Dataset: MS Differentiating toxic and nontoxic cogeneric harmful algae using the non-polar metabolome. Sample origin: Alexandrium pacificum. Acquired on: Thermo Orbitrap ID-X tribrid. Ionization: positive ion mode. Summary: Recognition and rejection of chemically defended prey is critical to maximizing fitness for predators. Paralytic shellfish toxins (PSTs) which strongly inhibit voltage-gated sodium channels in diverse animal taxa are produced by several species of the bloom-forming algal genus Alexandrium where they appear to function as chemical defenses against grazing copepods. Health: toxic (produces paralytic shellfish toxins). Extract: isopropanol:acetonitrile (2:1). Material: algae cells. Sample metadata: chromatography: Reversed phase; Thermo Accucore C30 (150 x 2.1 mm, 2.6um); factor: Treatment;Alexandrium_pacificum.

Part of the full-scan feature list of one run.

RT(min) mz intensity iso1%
0.74 227.139 3.7e6 12
0.74 151.035 2.8e6 6
0.74 347.145 2.7e6 19
0.74 170.066 2.6e6 13
0.74 245.113 2.2e6 14
0.74 174.149 1.5e6 -
0.74 252.144 1.3e6 -
0.74 202.180 1.2e6 -
0.74 592.372 8.3e5 51
0.74 658.411 8.1e5 64
0.74 614.385 7.8e5 77
0.74 680.424 7.5e5 79
0.74 193.089 7.4e5 -
0.74 223.989 7.1e5 -
0.74 242.000 6.4e5 29
0.74 152.071 6.0e5 -
0.74 181.108 5.9e5 -
0.74 702.438 5.9e5 77
0.74 166.086 5.7e5 -
0.74 254.987 5.6e5 -
0.74 511.327 5.4e5 77
0.74 194.118 5.4e5 -
0.75 285.145 3.5e6 13
0.75 481.262 1.7e6 30
0.75 569.314 1.1e6 32
0.75 636.398 1.0e6 60
0.75 613.341 8.2e5 28
0.75 445.288 6.6e5 -
0.75 533.340 6.2e5 36
0.75 271.165 6.1e5 -
0.76 305.157 3.6e6 17
0.76 437.236 3.0e6 13
0.76 740.464 1.8e6 33
0.76 525.288 1.6e6 24
0.76 784.490 1.1e6 44
0.76 828.516 7.4e5 38
0.77 652.411 4.4e6 30
0.77 696.438 2.9e6 33
0.77 213.091 2.5e6 17
0.77 227.057 1.9e6 -
0.77 261.131 1.7e6 -
0.77 409.183 1.6e6 -
0.77 365.157 1.5e6 15
0.77 415.254 1.2e6 18
0.77 184.032 9.7e5 -
0.77 179.074 7.6e5 -
0.77 341.037 7.4e5 -
0.77 217.105 7.4e5 -
0.77 229.054 7.3e5 -
0.77 489.314 6.8e5 -
0.77 467.301 6.0e5 50
0.77 648.380 5.4e5 -
0.77 423.275 5.3e5 44
0.77 308.041 5.1e5 -
0.78 300.202 4.1e6 11
0.78 171.044 2.5e6 12
0.78 153.034 2.3e6 12
0.78 239.149 2.3e6 11
0.78 238.086 2.2e6 -
0.78 416.285 2.1e6 22
0.78 351.066 1.9e6 -
0.78 701.494 1.2e6 51
0.78 460.312 1.0e6 24
0.78 475.325 7.9e5 -
0.78 267.014 7.4e5 -
0.78 504.338 6.9e5 -
0.78 195.123 6.9e5 -
0.78 285.025 6.5e5 -
0.78 166.065 6.1e5 -
0.78 284.207 5.5e5 -
0.78 260.113 5.4e5 -
0.79 453.845 3.1e6 -
0.79 372.259 2.6e6 16
0.79 328.233 1.6e6 13
0.79 216.123 1.5e6 16
0.79 242.139 1.2e6 -
0.79 696.538 1.0e6 35
0.79 905.680 8.1e5 33
0.79 340.259 8.0e5 30
0.79 195.061 7.3e5 -
0.79 329.134 5.9e5 -
0.80 724.570 1.2e6 48
0.80 498.401 1.1e6 31
0.81 230.139 5.3e5 -
0.82 300.181 9.7e5 24
0.82 274.165 8.9e5 -
0.83 272.186 9.6e5 15
0.83 302.196 1.7e6 17
0.83 314.196 1.0e6 20
0.83 288.181 9.1e5 15
0.83 283.154 6.1e5 -
0.83 304.212 5.3e5 22
0.84 360.238 3.1e6 22
0.84 286.201 2.4e6 19
0.84 258.170 2.1e6 15
0.84 344.207 1.7e6 18
0.84 316.212 1.7e6 16
0.84 332.207 1.6e6 17
0.84 241.143 1.5e6 16
0.84 328.212 1.2e6 21
0.84 330.191 1.0e6 17
0.84 418.244 9.0e5 -
0.84 239.128 7.9e5 -
0.84 360.202 7.6e5 24
0.84 223.133 7.5e5 -
0.84 205.122 7.2e5 -
0.84 809.523 6.6e5 42
0.84 404.228 6.1e5 -
0.84 219.138 5.9e5 -
0.84 342.191 5.6e5 -
0.85 346.222 3.6e6 18
0.85 318.191 2.1e6 15
0.85 404.264 1.8e6 22
0.85 402.249 1.7e6 18
0.85 560.343 1.4e6 30
0.85 376.233 1.1e6 23
0.85 374.217 9.9e5 26
0.85 255.159 9.3e5 15
0.85 386.217 7.8e5 18
0.85 416.228 5.4e5 -
0.85 253.143 5.3e5 -
0.86 300.217 1.7e6 15
0.86 348.238 1.1e6 22
0.86 318.227 9.4e5 21
0.86 316.175 7.3e5 -
0.86 400.233 7.3e5 -
0.86 430.244 6.8e5 20
0.86 370.222 6.6e5 -
0.86 376.269 6.1e5 -
0.86 384.238 5.9e5 28
0.86 372.202 5.8e5 -
0.86 406.280 5.2e5 23
0.87 358.222 1.3e6 -
0.87 645.413 5.7e5 36
0.87 356.207 5.2e5 19
0.88 372.238 1.5e6 25
0.88 390.249 1.0e6 22
0.88 356.280 8.9e5 23
0.88 342.227 8.1e5 24
0.88 489.269 6.8e5 -
0.88 476.285 5.4e5 -
0.89 344.243 1.7e6 20
0.89 446.275 1.2e6 27
0.89 356.243 8.2e5 18
0.89 414.249 8.2e5 -
0.89 370.259 8.1e5 27
0.89 534.327 8.0e5 33
0.89 444.259 7.6e5 24
0.89 488.285 6.0e5 27
0.89 362.217 6.0e5 -
0.89 332.243 5.5e5 20
0.90 314.233 2.3e6 15
0.90 388.269 2.2e6 21
0.90 388.233 1.6e6 20
0.90 386.254 1.5e6 22
0.90 392.264 1.2e6 17
0.90 416.264 1.2e6 34
0.90 269.175 1.1e6 -
0.90 474.306 1.0e6 23
0.90 171.149 9.4e5 -
0.90 384.274 9.2e5 26
0.90 609.436 7.1e5 49
0.90 237.149 6.9e5 -
0.90 345.272 5.5e5 -
0.90 297.170 5.5e5 23
0.92 330.227 2.9e6 18
0.92 432.259 9.3e5 -
0.92 518.332 6.0e5 -
0.92 502.301 5.8e5 -
0.93 432.296 2.0e6 28
0.93 372.274 1.6e6 24
0.93 358.259 1.1e6 23
0.93 402.285 9.7e5 -
0.93 418.280 9.5e5 27
0.93 458.275 8.0e5 -
0.93 428.264 7.5e5 24
0.93 442.280 7.5e5 -
0.93 472.290 7.2e5 -
0.93 490.301 7.0e5 24
0.93 500.322 5.9e5 -
0.93 346.259 5.9e5 -
0.93 398.254 5.5e5 -
0.94 316.248 1.9e6 18
0.94 460.290 1.4e6 33
0.94 400.269 1.0e6 -
0.94 414.285 8.4e5 -
0.94 486.306 7.5e5 -
0.94 462.306 6.2e5 -
0.95 408.259 1.0e6 19
0.95 456.296 5.4e5 29
0.95 430.280 1.6e6 24
0.95 428.301 9.2e5 -
0.95 283.190 6.6e5 -
0.96 374.254 4.4e6 19
0.96 346.222 2.6e6 17
0.96 548.307 2.5e6 33
0.96 328.248 1.3e6 21
0.96 553.262 1.2e6 29
0.96 488.322 8.3e5 -
0.96 502.337 7.5e5 27
0.96 360.274 5.3e5 28
0.96 618.385 5.1e5 32
0.97 416.301 1.2e6 27
0.97 390.285 5.9e5 -
0.97 516.317 5.7e5 38
0.98 573.411 3.8e6 36
0.98 550.335 2.2e6 30
0.98 685.444 1.4e6 49
0.98 649.467 1.1e6 -
0.98 631.457 6.9e5 47
0.98 448.290 6.9e5 31
0.98 510.343 6.6e5 26
0.98 442.316 6.6e5 28
0.98 223.169 6.2e5 -
0.98 666.494 5.7e5 45
0.98 667.433 5.2e5 46
0.98 694.525 5.1e5 55
0.99 588.374 1.8e6 32
0.99 286.238 1.3e6 19
0.99 458.311 8.2e5 -
0.99 241.180 7.2e5 -
0.99 504.317 6.1e5 -
0.99 228.196 5.9e5 -
0.99 484.327 5.7e5 21
1.00 444.296 1.3e6 -
1.00 470.311 5.6e5 -
1.01 343.188 6.7e5 -
1.01 297.206 6.7e5 21
1.02 386.290 2.1e6 21
1.02 342.264 1.9e6 23
1.02 430.316 8.7e5 29
1.02 398.326 7.4e5 21
1.02 199.180 6.7e5 -
1.02 412.306 6.4e5 25
1.03 486.343 6.4e5 29
1.03 965.713 5.2e5 49
1.05 671.449 6.0e5 42
1.07 300.253 1.1e6 18
1.07 472.327 9.6e5 -
1.07 488.358 6.8e5 30
1.07 446.311 2.2e6 27
1.07 608.329 6.2e5 38
1.07 449.349 5.9e5 26
1.07 351.217 5.3e5 -
1.08 340.212 7.8e5 14
1.09 269.295 8.6e5 24
1.09 444.332 5.8e5 -
1.10 330.264 1.1e6 24
1.10 646.437 7.4e5 32
1.10 690.463 5.3e5 32
1.11 558.385 2.1e6 27
1.11 602.411 1.2e6 35
1.12 470.332 2.2e6 28
1.12 514.359 2.2e6 26
1.12 352.248 5.3e5 28
1.13 426.306 1.8e6 24
1.13 382.280 1.1e6 20
1.13 410.311 7.6e5 22
1.13 454.338 5.3e5 -
1.14 502.316 4.0e6 32
1.14 503.312 1.8e6 -
1.14 516.332 1.6e6 26
1.14 486.266 7.3e5 33
1.14 702.494 7.2e5 36
1.14 488.301 6.6e5 27
1.14 1069.716 5.5e5 56
1.15 437.193 1.2e6 24
1.15 459.249 9.2e5 -
1.15 400.342 5.4e5 -
1.16 358.295 2.7e6 19
1.16 313.237 7.3e5 22
1.17 354.984 8.5e5 -
1.17 503.227 7.8e5 29
1.17 384.274 5.3e5 -
1.18 314.269 1.4e6 24
1.18 432.251 1.1e6 30
1.18 387.193 7.5e5 -
1.18 269.211 6.0e5 15
1.19 384.311 8.2e5 -
1.22 958.552 5.4e5 53
1.23 690.370 3.4e6 37
1.23 337.237 7.7e5 21
1.23 277.180 7.0e5 18
1.24 785.481 9.2e5 48
1.25 370.295 1.3e6 21
1.25 344.280 8.6e5 19
1.27 1143.641 1.4e6 60
1.28 1121.659 1.9e6 68
1.28 1138.685 8.8e5 64
1.28 458.348 7.2e5 27
1.29 414.321 1.6e6 25
1.30 358.259 4.4e6 21
1.30 400.306 1.6e6 24
1.30 309.206 1.1e6 19
1.30 281.175 7.1e5 19
1.30 349.199 6.4e5 17
1.32 697.341 2.0e6 42
1.32 720.417 8.8e5 42
1.32 1069.716 7.3e5 58
1.33 304.300 4.2e6 26
1.33 428.337 1.6e6 25
1.33 510.343 8.7e5 26
1.33 328.285 8.3e5 21
1.33 470.384 5.1e5 32
1.34 354.285 7.6e5 19
1.34 958.552 6.5e5 62
1.36 474.343 5.9e5 31
1.39 233.111 1.9e6 12
1.39 342.300 1.6e6 19
1.39 297.242 9.1e5 18
1.39 384.347 7.7e5 26
1.40 444.368 5.8e5 27
1.41 492.353 1.5e6 27
1.41 297.326 1.0e6 17
1.42 536.358 5.5e5 37
1.43 533.272 3.6e6 28
1.43 556.348 1.8e6 30
1.43 349.237 1.6e6 23
1.43 372.311 1.3e6 27
1.43 358.295 1.0e6 22
1.45 674.469 5.8e5 41
1.46 586.416 1.7e6 35
1.46 630.442 1.2e6 35
1.47 542.390 1.8e6 30
1.48 498.364 1.7e6 31
1.48 454.337 1.1e6 30
1.48 472.363 6.4e5 24
1.49 410.311 8.0e5 24
1.49 438.343 7.4e5 21
1.50 718.401 2.3e6 42
1.51 332.331 9.0e5 -
1.52 536.358 4.0e6 32
1.52 479.261 2.2e6 27
1.52 335.258 1.3e6 25
1.53 398.326 2.4e6 26
1.53 342.300 1.3e6 22
1.53 544.384 1.1e6 31
1.53 297.242 6.3e5 21
1.53 558.400 5.6e5 34
1.53 355.284 5.4e5 33
1.54 535.288 2.5e6 29
1.54 351.253 2.1e6 25
1.54 388.212 1.0e6 23
1.54 400.342 2.9e6 28
1.54 558.364 1.5e6 31
1.54 512.358 1.1e6 28
1.54 442.389 5.7e5 29
1.54 513.306 5.5e5 22
1.55 267.172 3.1e6 11
1.55 354.277 1.2e6 -
1.55 368.292 7.3e5 22
1.55 303.195 6.9e5 21
1.55 348.253 6.6e5 -
1.56 386.326 9.5e5 25
1.57 400.306 1.4e6 22
1.57 646.326 6.1e5 26
1.57 907.698 5.9e5 47
1.57 929.680 5.5e5 60
1.58 440.373 6.8e5 23
1.58 426.358 5.7e5 33
1.58 484.324 5.7e5 26
1.59 456.368 6.8e5 36
1.59 384.275 6.2e5 22
1.60 332.331 2.0e6 32
1.61 454.353 8.3e5 24
1.62 412.306 1.7e6 32
1.64 358.259 2.8e6 23
1.64 414.321 1.2e6 29
1.64 385.270 1.1e6 -
1.64 295.190 6.8e5 -
1.65 363.214 3.4e6 20
1.65 249.185 8.7e5 23
1.65 356.316 5.4e5 24
1.66 444.308 4.0e6 20
1.66 420.311 7.5e5 24
1.66 422.323 7.1e5 -
1.66 421.233 1.3e6 18
1.66 796.542 6.9e5 35
1.67 476.358 2.8e6 27
1.67 205.086 1.8e6 13
1.67 301.141 1.8e6 15
1.67 752.516 7.9e5 43
1.67 324.217 6.6e5 18
1.68 354.984 1.7e6 10
1.68 664.463 1.3e6 38
1.68 708.489 1.0e6 42
1.68 704.516 9.8e5 38
1.69 660.489 2.1e6 32
1.70 620.437 1.4e6 35
1.70 576.410 1.3e6 26
1.71 616.463 4.0e6 31
1.71 1145.722 6.2e5 70
1.72 532.384 1.0e6 24
1.72 1123.740 8.7e5 69
1.72 556.442 6.0e5 51
1.73 556.348 3.0e6 34
1.73 512.416 2.4e6 27
1.73 423.331 1.9e6 31
1.73 488.358 1.1e6 19
1.73 489.340 1.0e6 21
